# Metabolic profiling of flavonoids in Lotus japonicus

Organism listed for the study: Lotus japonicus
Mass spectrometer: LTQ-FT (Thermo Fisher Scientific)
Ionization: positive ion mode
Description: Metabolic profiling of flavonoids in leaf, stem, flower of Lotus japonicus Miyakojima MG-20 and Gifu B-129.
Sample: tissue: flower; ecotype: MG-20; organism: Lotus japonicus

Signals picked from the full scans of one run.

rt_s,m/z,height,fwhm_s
1136,259.6090,2.8e4,6
1136,659.7557,2.2e4,18
1136,797.7984,2.1e4,15
1136,545.6742,1.8e4,10
1137,420.6222,2.0e4,20
1137,486.2083,1.6e4,8
1138,377.0412,1.7e4,3
1138,392.1662,3.9e4,28
1138,530.7046,3.4e4,16
1138,269.0961,1.8e4,7
1138,446.1631,1.6e4,10
1139,680.2300,3.1e4,3
1139,551.1731,3.6e4,21
1139,270.6004,2.2e4,12
1139,259.6091,2.2e4,6
1140,675.7306,4.4e4,21
1140,679.7277,2.7e4,21
1141,660.2591,3.6e4,5
1141,378.0349,4.6e4,7
1142,416.6252,2.5e4,18
1142,380.0320,1.8e4,20
1142,283.0979,1.7e4,8
1143,676.2326,2.8e4,16
1143,572.1298,1.8e4,27
1143,551.6770,8.6e4,3
1143,811.3943,3.8e4,2
1145,561.8317,2.1e4,60
1148,547.1858,6.5e4,3
1148,249.2058,2.7e4,9
1149,278.1426,2.5e4,7
1150,271.1897,8.3e4,3
1150,378.0350,4.5e4,6
1151,416.6252,1.7e4,7
1152,551.6766,5.5e4,2
1152,422.1658,3.3e4,3
1153,283.0989,7.7e4,3
1156,810.3905,5.0e4,2
1157,1141.6554,2.5e4,13
1157,1120.7278,2.0e4,22
1157,570.3277,4.0e4,3
